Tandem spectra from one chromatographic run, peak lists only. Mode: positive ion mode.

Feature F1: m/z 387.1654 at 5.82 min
136.9223 100
154.9328 76
172.9436 63
190.9543 43
341.1320 43
323.1219 18
305.1127 16
359.1413 16
208.9640 7
138.9174 6

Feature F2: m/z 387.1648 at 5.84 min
136.9226 100
154.9334 77
172.9440 52
190.9547 35
341.1331 29
323.1220 24
305.1100 15
359.1446 13
261.1759 6
377.1550 5

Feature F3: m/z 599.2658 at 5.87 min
311.1285 100
142.9401 22
312.1311 19
313.1256 15
329.1387 8
144.9369 4
599.2634 4

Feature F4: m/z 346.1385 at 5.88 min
136.9223 100
154.9336 74
172.9442 48
190.9543 26
341.1306 11
305.1128 7
208.9640 7
210.9659 4
323.1193 3

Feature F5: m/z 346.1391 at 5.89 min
154.9334 100
136.9227 97
172.9436 60
190.9544 42
341.1336 12
305.1093 10
208.9657 7
323.1216 6
138.9175 5
174.9429 4

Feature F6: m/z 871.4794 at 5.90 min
289.1467 100
311.1293 36
341.1334 30
284.1920 23
588.2937 22
190.9548 19
593.2506 19
323.1215 17
606.3073 17
359.1462 14

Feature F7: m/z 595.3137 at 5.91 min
311.1284 100
142.9402 14
312.1328 13
329.1418 6
313.1267 4

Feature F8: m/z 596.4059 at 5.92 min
311.1287 100
596.4053 17
312.1316 12
142.9401 10
329.1399 6
313.1255 4

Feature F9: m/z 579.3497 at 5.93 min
311.1288 100
312.1322 19
133.0866 15
142.9381 15
177.1137 9
313.1246 8
89.0602 8
191.1445 5
235.1725 5
329.1386 4

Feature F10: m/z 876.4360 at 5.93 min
311.1280 100
289.1473 18
593.2484 17
611.2604 15
312.1307 12
443.0742 9
599.2656 9
594.2576 8
612.2664 6
341.1348 5

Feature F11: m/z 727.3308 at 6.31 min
727.3314 100
627.3993 4
133.0862 4
277.2162 3
625.3943 3
626.3942 2
233.1902 2
89.0604 1
316.1857 1
165.0919 1

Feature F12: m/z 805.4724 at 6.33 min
708.4887 100
709.4922 42
713.4445 38
691.4631 26
133.0862 21
277.2171 17
177.1126 14
710.4951 11
692.4665 10
89.0602 7

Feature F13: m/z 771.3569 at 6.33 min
771.3564 100
671.4236 9
670.4227 7
669.4177 6
672.4283 2
277.2155 2
133.0866 2
233.1915 1
177.1125 1
89.0603 1

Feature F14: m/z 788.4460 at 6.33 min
708.4889 100
277.2170 52
133.0862 50
709.4916 38
691.4631 34
177.1124 26
233.1904 19
692.4643 15
89.0601 14
713.4449 14

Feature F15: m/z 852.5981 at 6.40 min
581.3835 100
316.1865 53
582.3870 35
752.5147 19
328.1803 18
757.4713 10
753.5195 10
310.1707 8
399.2166 8
599.3936 8

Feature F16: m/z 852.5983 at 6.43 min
581.3840 100
316.1869 79
582.3878 31
752.5157 25
328.1805 20
757.4707 18
753.5189 14
399.2172 9
310.1697 9
346.1914 8

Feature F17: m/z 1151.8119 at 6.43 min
609.3824 100
610.3860 34
316.1860 14
294.2043 6
611.3862 6

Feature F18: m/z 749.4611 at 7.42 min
749.4612 100
277.2167 90
174.0586 70
130.0324 63
233.1904 62
133.0858 50
218.0850 39
86.0063 28
165.0907 27
89.0600 26

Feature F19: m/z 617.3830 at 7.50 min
277.2169 100
233.1905 97
130.0322 69
174.0591 62
165.0916 52
86.0065 45
218.0852 41
133.0862 41
121.0654 41
617.3826 35

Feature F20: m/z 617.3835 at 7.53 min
277.2170 100
233.1904 97
540.0062 69
165.0920 62
130.0319 60
133.0863 56
174.0583 46
121.0652 40
218.0848 39
86.0062 37

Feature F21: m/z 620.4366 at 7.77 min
540.0070 100
558.0157 39
477.9898 36
277.2175 27
455.9869 22
133.0862 21
233.1916 19
393.9716 18
475.9956 17
415.9734 14

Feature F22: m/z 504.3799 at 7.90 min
254.2123 100
148.1129 63
255.2156 20
311.2337 13
133.0891 10
149.1159 8
129.0666 5

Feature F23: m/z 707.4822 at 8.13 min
133.0862 100
89.0596 54
177.1120 44
277.2155 38
233.1902 24
175.0966 15
691.4633 14
221.1373 12
239.1092 11
165.0939 11

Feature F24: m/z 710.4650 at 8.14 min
133.0861 100
277.2154 53
177.1120 42
89.0602 34
233.1913 28
708.4890 27
239.1055 16
691.4544 14
692.4700 14
121.0653 13

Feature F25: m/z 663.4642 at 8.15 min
133.0879 100
89.0612 55
177.1145 51
277.2185 29
239.1102 27
233.1927 26
213.0932 17
327.1640 14
647.4445 14
265.1255 12

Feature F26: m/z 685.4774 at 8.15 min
133.0886 100
89.0610 54
177.1145 48
213.0937 26
239.1102 19
327.1635 13
309.1953 10
257.1203 9
221.1423 8
265.1234 8

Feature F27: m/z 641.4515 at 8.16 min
133.0876 100
89.0609 65
177.1152 49
239.1098 29
213.0940 20
283.1343 16
301.1464 15
327.1609 14
265.1234 10
257.1217 10

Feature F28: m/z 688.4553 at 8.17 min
133.0877 100
177.1145 57
89.0615 49
239.1141 26
265.1253 21
216.9254 15
87.0456 15
213.0932 15
90.0658 13
327.1583 12

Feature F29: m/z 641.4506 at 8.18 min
133.0878 100
89.0608 54
177.1143 45
239.1103 24
213.0933 21
134.0911 12
283.1380 10
327.1626 9
351.2347 9
265.1273 9

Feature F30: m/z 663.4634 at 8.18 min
133.0876 100
277.2208 60
89.0615 49
177.1142 45
233.1939 31
239.1081 16
647.4431 14
165.0929 12
283.1368 12
87.0451 11

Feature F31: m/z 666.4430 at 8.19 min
133.0878 100
277.2211 60
177.1143 49
89.0613 37
233.1924 35
664.4730 29
647.4421 28
165.0924 22
239.1078 21
321.2470 19

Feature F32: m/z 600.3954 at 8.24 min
133.0866 100
89.0606 60
239.1068 43
177.1121 41
213.0926 32
257.1154 18
327.1619 18
265.1187 15
195.0790 15
214.0931 14

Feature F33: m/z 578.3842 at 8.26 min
133.0863 100
89.0609 64
277.2169 46
177.1130 35
233.1904 32
239.1076 24
213.0919 21
559.3857 19
165.0913 18
447.2627 16

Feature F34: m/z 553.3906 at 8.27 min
133.0861 100
89.0614 39
177.1136 32
239.1084 31
213.0913 27
550.6316 16
349.2477 15
551.6317 13
301.1438 11
283.1313 10

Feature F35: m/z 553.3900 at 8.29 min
89.0603 100
133.0870 90
213.0911 64
239.1087 44
177.1113 39
257.1192 23
283.1326 20
214.0940 15
265.1213 15
550.6284 12

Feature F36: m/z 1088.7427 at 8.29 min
1088.7449 100
133.0863 99
177.1138 60
89.0599 24
175.0978 23
131.0705 21
265.1211 20
1072.7233 18
1071.7266 17
301.1442 16

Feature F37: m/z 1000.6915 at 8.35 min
1000.6915 100
133.0861 67
177.1127 61
221.1367 40
89.0599 28
983.6609 23
984.6698 20
871.5313 15
131.0704 14
239.1069 13

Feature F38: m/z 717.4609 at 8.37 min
217.1340 100
321.2170 77
496.3178 70
277.1906 40
497.3177 32
349.2120 26
714.4484 24
322.2212 21
174.1123 18
436.2515 13

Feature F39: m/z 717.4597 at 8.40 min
217.1339 100
321.2162 97
496.3161 78
277.1903 38
349.2119 33
497.3185 32
174.1131 32
714.4444 21
322.2180 19
278.1949 14

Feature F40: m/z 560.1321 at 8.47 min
560.1327 100
358.0693 16
357.0741 13
356.0753 13
225.0577 9
287.0085 8
300.0601 8
359.0628 8
286.0143 7
283.0529 7

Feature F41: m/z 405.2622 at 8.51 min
405.2616 100
360.3314 12
184.8912 8
128.9531 5
83.0100 5

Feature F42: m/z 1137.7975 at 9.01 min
254.2122 100
1120.7715 37
1121.7775 32
298.2365 22
342.2650 13
277.2168 9
386.2922 9
255.2156 9
1122.7814 8
430.3154 6

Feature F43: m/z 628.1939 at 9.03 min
355.0706 100
223.0638 41
299.0625 36
356.0720 32
285.0102 30
371.1014 20
359.0286 20
357.0682 18
225.0437 16
281.0512 13

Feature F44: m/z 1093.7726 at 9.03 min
254.2119 100
1076.7455 48
298.2381 30
1077.7496 28
255.2157 15
1078.7524 12
277.2156 11
342.2634 10
430.3166 7
386.2910 7

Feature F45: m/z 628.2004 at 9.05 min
355.0731 100
223.0659 60
299.0652 43
285.0123 43
356.0742 33
359.0306 23
357.0715 22
225.0461 22
371.1045 21
281.0549 19

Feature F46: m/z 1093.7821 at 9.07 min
254.2142 100
1076.7526 37
1077.7560 33
298.2415 24
233.1922 11
894.5931 10
277.2207 9
255.2170 9
386.2922 8
1078.7759 7

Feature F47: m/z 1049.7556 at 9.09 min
254.2143 100
1032.7257 56
1033.7318 32
298.2409 27
255.2180 19
1034.7295 11
850.5583 9
342.2680 9
277.2206 9
386.2947 7

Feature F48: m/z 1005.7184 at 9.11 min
254.2120 100
988.6918 48
298.2388 32
989.6954 30
255.2152 18
806.5261 9
990.7007 9
277.2175 7
342.2641 7
430.3180 6

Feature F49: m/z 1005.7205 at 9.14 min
254.2125 100
988.6921 43
989.6979 27
298.2389 26
255.2146 20
806.5275 10
342.2650 10
277.2166 9
990.6970 8
386.2919 6

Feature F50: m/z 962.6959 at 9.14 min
254.2118 100
944.6664 45
298.2381 24
945.6686 24
255.2148 15
762.4991 11
946.6725 9
277.2166 8
342.2643 7
386.2910 6

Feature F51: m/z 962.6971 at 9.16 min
254.2119 100
944.6656 45
945.6703 29
298.2388 28
255.2150 17
762.4991 11
946.6718 10
342.2631 8
277.2163 8
386.2912 7

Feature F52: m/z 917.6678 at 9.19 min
254.2121 100
900.6412 42
298.2383 26
901.6448 23
255.2158 18
718.4747 12
277.2167 8
902.6472 7
342.2639 6
719.4761 6

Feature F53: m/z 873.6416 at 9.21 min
254.2122 100
856.6144 38
298.2383 24
857.6174 22
255.2158 17
674.4485 15
675.4518 6
277.2177 6
858.6192 6
342.2646 5

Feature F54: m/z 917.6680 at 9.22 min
254.2119 100
900.6417 43
298.2390 27
901.6464 22
255.2153 16
718.4759 11
902.6486 7
299.2409 6
233.1899 6
277.2155 6

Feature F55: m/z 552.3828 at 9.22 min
233.1904 100
165.0921 55
277.2184 46
121.0652 46
550.6289 33
147.0814 24
133.0875 18
234.1958 16
223.0630 14
149.0956 13

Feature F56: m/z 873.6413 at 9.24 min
254.2120 100
856.6141 38
298.2380 27
857.6170 20
255.2155 16
674.4474 16
675.4521 7
858.6206 6
277.2176 6
386.2917 6

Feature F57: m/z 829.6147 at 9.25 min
254.2121 100
812.5873 39
813.5906 21
298.2380 20
255.2155 18
630.4209 15
631.4264 6
814.5950 6
277.2168 5
342.2646 5

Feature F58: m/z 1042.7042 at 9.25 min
1042.7021 100
277.2173 37
233.1904 23
321.2429 9
175.0979 8
131.0701 7
147.0801 7
165.0914 7
87.0442 7
133.0859 6

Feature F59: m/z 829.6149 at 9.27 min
254.2120 100
812.5873 32
298.2382 23
630.4208 18
813.5914 18
255.2153 17
631.4244 6
277.2167 6
386.2914 5
342.2639 5

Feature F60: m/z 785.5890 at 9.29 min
254.2121 100
768.5616 32
298.2379 22
586.3951 19
255.2157 17
769.5650 16
587.3986 7
299.2416 5
277.2169 5
770.5698 4

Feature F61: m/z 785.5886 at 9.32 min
254.2122 100
768.5623 25
298.2382 21
586.3954 20
255.2154 16
769.5650 14
587.3986 7
277.2163 5
770.5677 4
299.2421 4

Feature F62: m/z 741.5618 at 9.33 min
254.2121 100
724.5357 28
542.3689 25
255.2149 18
725.5383 16
298.2377 15
543.3738 7
612.4120 6
277.2169 4
299.2415 4

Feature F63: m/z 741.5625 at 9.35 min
254.2120 100
724.5358 26
542.3685 24
255.2154 19
298.2385 19
725.5390 11
543.3726 8
612.4105 5
277.2169 4
299.2413 4

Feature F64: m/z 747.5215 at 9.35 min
747.5225 100
255.2141 5
254.2112 5
256.2183 4
727.5430 3
133.0867 2
544.3750 2
277.2157 2
233.1899 2
545.3709 1

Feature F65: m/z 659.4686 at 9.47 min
659.4682 100
277.2194 6
233.1869 5
133.0879 5
405.2599 4
184.8874 3
647.4433 3
259.2070 2
177.1096 2
244.8481 2

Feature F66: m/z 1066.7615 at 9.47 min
227.2010 100
1066.7601 46
277.2162 13
228.2054 11
233.1887 5
133.0858 4
165.0910 4
359.2825 3

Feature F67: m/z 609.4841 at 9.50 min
254.2120 100
410.2919 43
298.1664 17
255.2172 16
480.3349 11
592.4524 10
411.2936 9
298.2370 7
593.4685 6
481.3341 6

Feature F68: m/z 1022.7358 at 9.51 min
227.2010 100
1022.7335 44
228.2048 16
277.2164 13
233.1902 7
133.0861 3
165.0910 3

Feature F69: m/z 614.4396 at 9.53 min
614.4396 100
80.9492 12
342.7708 9
235.1326 8
184.8891 8
109.1033 7
371.1048 7
255.2132 6
82.9448 6
346.7910 6

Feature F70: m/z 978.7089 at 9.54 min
227.2011 100
978.7075 35
228.2039 16
277.2175 11
233.1906 7

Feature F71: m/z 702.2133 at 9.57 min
355.0709 100
223.0641 45
299.0627 41
359.0281 41
356.0702 35
285.0096 27
371.1021 24
357.0702 22
429.0871 22
341.0179 16

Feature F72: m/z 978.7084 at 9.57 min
227.2014 100
978.7079 38
228.2052 15
277.2170 13
233.1915 8
133.0862 4
271.2273 3

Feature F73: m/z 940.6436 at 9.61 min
940.6390 100
227.2015 48
228.2042 27
936.6839 22
229.2074 19
937.6938 15
938.6955 8
277.2145 5
196.8641 4
234.1916 3

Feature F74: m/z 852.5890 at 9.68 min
852.5903 100
227.2008 42
228.2051 35
229.2090 10
848.6395 9
849.6438 9
277.2157 5
278.2225 4
233.1875 4
355.0744 2

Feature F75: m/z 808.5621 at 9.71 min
808.5627 100
227.2010 25
228.2042 22
229.2079 10
805.6157 8
804.6093 4
806.6206 2
277.2160 2
230.2097 2
234.1955 2

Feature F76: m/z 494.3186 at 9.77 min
494.3174 100
365.1678 46
309.1082 42
253.0424 36
366.1728 11
421.2302 11
383.1750 6
422.2342 6
437.1917 5
165.0914 4

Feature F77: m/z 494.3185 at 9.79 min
365.1682 100
309.1050 88
253.0431 73
494.3185 62
366.1717 23
310.1074 16
421.2266 14
327.1163 11
422.2336 8
254.0477 7

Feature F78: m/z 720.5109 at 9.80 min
720.5103 100
227.2012 10
228.2042 9
229.2053 5
717.5620 3

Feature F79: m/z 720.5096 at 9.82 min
720.5122 100
227.2009 44
228.2052 43
229.2083 24
717.5573 16
278.2206 6
230.2151 5
381.2882 4
149.0903 4
587.5494 3

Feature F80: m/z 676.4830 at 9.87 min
676.4855 100
228.2047 30
229.2084 20
227.2004 14
551.3307 7
495.2657 7
607.3912 4
230.2097 3
437.1996 2
673.5156 2

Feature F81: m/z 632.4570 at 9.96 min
632.4579 100
223.0651 67
356.0687 67
357.0689 61
355.0710 44
80.9485 38
342.0159 37
297.0830 36
225.0454 36
285.0082 34

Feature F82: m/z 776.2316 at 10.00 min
355.0703 100
371.1014 36
299.0623 33
356.0713 31
359.0289 28
223.0642 25
429.0897 23
357.0684 18
285.0105 14
281.0514 14

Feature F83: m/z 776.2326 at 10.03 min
355.0706 100
299.0623 44
359.0290 36
356.0705 35
223.0638 31
371.1016 29
357.0680 21
429.0890 20
285.0106 19
281.0516 17

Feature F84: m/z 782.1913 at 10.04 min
357.0681 100
356.0720 72
355.0706 60
782.1847 60
358.0705 43
361.0283 43
431.0910 41
223.0616 38
300.0638 36
299.0628 32

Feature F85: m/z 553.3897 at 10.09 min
313.1811 100
553.3893 61
550.6274 55
355.0694 38
314.1833 25
225.0411 25
223.0628 23
299.0608 21
551.6305 19
356.0693 14

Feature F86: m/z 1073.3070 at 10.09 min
355.0694 100
371.1020 57
429.0900 47
299.0622 40
356.0700 32
359.0274 32
430.0896 26
445.1202 25
357.0694 21
223.0641 19

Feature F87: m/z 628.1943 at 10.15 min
625.3931 100
355.0697 66
223.0646 60
626.4014 45
225.0441 30
356.0715 30
299.0637 27
281.0515 19
285.0091 18
371.1060 17

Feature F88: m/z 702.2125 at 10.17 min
355.0693 100
299.0614 70
359.0310 48
429.0853 43
356.0709 40
223.0643 35
371.1021 33
285.0102 32
357.0664 25
341.0168 23

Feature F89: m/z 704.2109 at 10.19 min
355.0696 100
277.2162 83
133.0871 73
233.1919 65
223.0650 52
89.0601 42
299.0626 42
359.0276 37
356.0720 35
691.4612 31

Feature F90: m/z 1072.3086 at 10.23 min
355.0699 100
371.1021 51
429.0877 37
299.0623 29
356.0694 28
359.0258 28
372.1041 26
445.1200 15
357.0684 15
430.0911 15

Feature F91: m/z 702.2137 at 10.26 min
355.0706 100
223.0642 58
359.0303 49
299.0631 43
356.0695 34
371.0989 31
285.0103 25
281.0528 25
357.0672 23
429.0869 22

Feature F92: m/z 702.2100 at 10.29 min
355.0704 100
223.0640 79
359.0287 56
285.0081 42
371.1006 30
356.0729 28
299.0627 25
429.0888 24
372.1023 22
357.0688 21

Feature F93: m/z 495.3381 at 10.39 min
493.3137 100
309.1046 11
365.1680 9
318.7900 9
336.8028 9
316.7954 6
89.0623 6
316.1822 5
363.7868 5
233.1887 4

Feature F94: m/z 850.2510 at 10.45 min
355.0706 100
371.1014 40
356.0714 33
359.0291 26
299.0631 26
429.0891 23
223.0641 19
357.0684 17
372.1030 13
285.0108 13

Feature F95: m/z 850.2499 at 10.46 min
355.0703 100
371.1013 38
356.0709 36
299.0626 31
359.0286 30
429.0888 23
223.0640 21
357.0685 20
285.0107 15
372.1021 12

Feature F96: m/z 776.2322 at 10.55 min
355.0696 100
299.0620 44
371.1028 43
356.0732 33
359.0299 32
223.0656 28
429.0854 25
357.0709 22
285.0098 17
300.0603 16

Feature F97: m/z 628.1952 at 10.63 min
355.0702 100
223.0638 52
356.0724 44
625.3929 40
299.0604 28
285.0120 26
357.0699 22
626.3936 17
359.0313 16
225.0437 15

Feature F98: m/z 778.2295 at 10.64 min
355.0699 100
356.0721 44
223.0644 38
299.0617 36
359.0291 36
357.0698 33
429.0874 33
371.1019 29
285.0097 23
281.0543 21

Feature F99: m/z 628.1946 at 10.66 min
355.0698 100
223.0650 71
299.0619 57
625.3943 49
285.0095 46
356.0696 38
225.0430 30
371.1017 29
626.3902 24
266.9999 21

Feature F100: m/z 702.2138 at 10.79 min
355.0726 100
299.0609 56
359.0295 48
285.0115 42
356.0725 32
223.0643 30
371.1017 28
429.0898 26
341.0162 22
281.0517 22

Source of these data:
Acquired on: maXis
Run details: method: C18 RP-UHPLC, Bruker maXis Impact; run type: blank
Title: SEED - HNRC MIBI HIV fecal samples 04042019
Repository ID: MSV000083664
